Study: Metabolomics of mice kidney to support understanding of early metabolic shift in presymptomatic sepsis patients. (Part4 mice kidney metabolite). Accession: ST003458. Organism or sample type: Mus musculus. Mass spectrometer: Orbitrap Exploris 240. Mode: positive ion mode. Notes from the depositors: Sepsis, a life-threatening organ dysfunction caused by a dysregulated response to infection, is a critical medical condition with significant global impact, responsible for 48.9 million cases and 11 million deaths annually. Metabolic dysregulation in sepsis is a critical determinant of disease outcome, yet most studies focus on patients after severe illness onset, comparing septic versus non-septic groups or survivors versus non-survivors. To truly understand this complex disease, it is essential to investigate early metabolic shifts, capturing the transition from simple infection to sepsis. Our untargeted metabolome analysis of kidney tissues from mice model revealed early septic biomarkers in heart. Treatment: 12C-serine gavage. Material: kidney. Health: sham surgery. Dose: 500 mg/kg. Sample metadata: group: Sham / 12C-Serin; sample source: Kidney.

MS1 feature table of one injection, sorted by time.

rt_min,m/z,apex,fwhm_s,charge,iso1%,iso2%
5.54,360.214,1.4e6,3,2,42,-
5.54,104.053,5.2e5,3,-,-,-
5.54,276.155,3.6e5,3,-,-,-
5.54,317.113,3.3e5,3,-,-,-
5.54,297.144,2.9e5,5,-,-,-
5.54,302.160,2.5e5,4,-,-,-
5.54,245.150,2.3e5,3,-,-,-
5.54,172.124,2.0e5,3,-,-,-
5.54,423.224,1.8e5,3,-,-,-
5.54,532.243,1.7e5,3,-,-,-
5.54,506.267,1.7e5,3,-,-,-
5.54,719.422,1.6e5,3,-,-,-
5.55,251.106,8.1e5,2,-,-,-
5.55,567.877,4.0e5,3,2,74,-
5.55,551.257,3.8e5,3,-,-,-
5.55,290.160,2.2e5,6,-,-,-
5.56,393.169,1.2e6,3,1,17,-
5.56,227.139,1.2e6,3,1,12,-
5.56,373.281,1.0e6,3,1,17,-
5.56,215.139,8.2e5,8,1,11,-
5.56,307.709,5.0e5,3,-,-,-
5.56,290.171,4.9e5,3,-,-,-
5.56,134.081,4.1e5,3,-,-,-
5.56,171.113,3.4e5,3,-,-,-
5.56,407.209,3.2e5,3,2,55,-
5.56,209.102,2.8e5,3,-,-,-
5.56,490.215,2.3e5,3,-,-,-
5.56,393.135,2.2e5,3,-,-,-
5.56,389.253,1.8e5,4,-,-,-
5.56,474.304,1.6e5,3,-,-,-
5.57,131.049,1.2e6,3,1,8,-
5.57,375.224,1.2e6,3,-,-,-
5.57,266.011,1.0e6,3,1,13,9
5.57,385.085,9.3e5,3,-,-,-
5.57,347.193,6.7e5,3,1,15,-
5.57,103.054,5.5e5,3,-,-,-
5.57,487.257,5.3e5,3,2,59,-
5.57,558.214,3.7e5,3,-,-,-
5.57,476.261,3.4e5,3,-,-,-
5.57,549.155,2.9e5,3,-,-,-
5.57,418.266,2.8e5,3,-,-,-
5.57,369.175,2.6e5,3,-,-,-
5.57,317.182,2.2e5,3,-,-,-
5.57,577.308,1.9e5,2,-,-,-
5.57,107.049,1.9e5,3,-,-,-
5.57,550.288,1.8e5,3,-,-,-
5.57,421.256,1.7e5,3,-,-,-
5.57,407.066,1.6e5,3,-,-,-
5.57,397.206,1.6e5,3,-,-,-
5.57,389.239,1.6e5,3,-,-,-
5.58,246.145,4.3e5,4,-,-,-
5.58,247.111,3.7e5,5,-,-,-
5.58,208.133,2.2e5,6,-,-,-
5.60,418.753,1.5e6,3,2,46,-
5.60,384.772,3.5e5,3,-,-,-
5.60,361.245,3.0e5,5,-,-,-
5.60,271.109,2.9e5,3,-,-,-
5.60,361.208,2.3e5,3,-,-,-
5.60,150.058,2.2e5,3,-,-,-
5.60,373.256,1.9e5,3,-,-,-
5.61,429.263,1.1e6,3,3,81,-
5.61,417.246,6.3e5,3,1,18,-
5.61,300.217,4.0e5,3,-,-,-
5.61,322.681,2.7e5,3,-,-,-
5.61,221.170,2.7e5,2,-,-,-
5.61,542.330,2.1e5,3,-,-,-
5.61,670.351,1.9e5,2,-,-,-
5.62,288.192,3.4e5,3,-,-,-
5.62,281.107,2.1e5,3,-,-,-
5.62,451.266,1.7e5,3,-,-,-
5.63,260.161,1.4e6,3,1,12,-
5.63,232.154,7.3e5,3,-,-,-
5.63,242.150,3.2e5,3,-,-,-
5.63,517.767,3.0e5,3,2,50,-
5.63,631.792,2.7e5,3,2,63,-
5.63,282.142,2.4e5,3,-,-,-
5.63,222.149,2.1e5,4,-,-,-
5.63,337.203,1.7e5,2,-,-,-
5.64,485.359,1.7e6,3,1,28,-
5.64,203.139,1.5e6,3,1,9,-
5.64,316.212,1.4e6,3,1,18,-
5.64,302.219,5.9e5,3,-,-,-
5.64,283.129,4.3e5,3,-,-,-
5.64,157.133,1.9e5,3,-,-,-
5.64,225.121,1.6e5,3,-,-,-
5.65,275.100,6.0e5,3,-,-,-
5.65,399.266,5.7e5,3,2,47,-
5.65,136.076,3.0e5,3,-,-,-
5.65,344.685,2.4e5,3,-,-,-
5.65,290.171,1.9e5,3,-,-,-
5.65,460.259,1.8e5,3,2,35,-
5.65,543.325,1.8e5,3,-,-,-
5.65,221.092,1.7e5,8,-,-,-
5.65,530.265,1.7e5,4,2,45,-
5.65,154.061,1.6e5,3,-,-,-
5.66,302.196,1.6e6,3,1,16,-
5.66,295.129,1.0e6,3,1,16,-
5.66,465.743,2.3e5,3,2,58,-
5.66,229.118,2.2e5,3,-,-,-
5.66,409.245,2.1e5,5,1,24,-
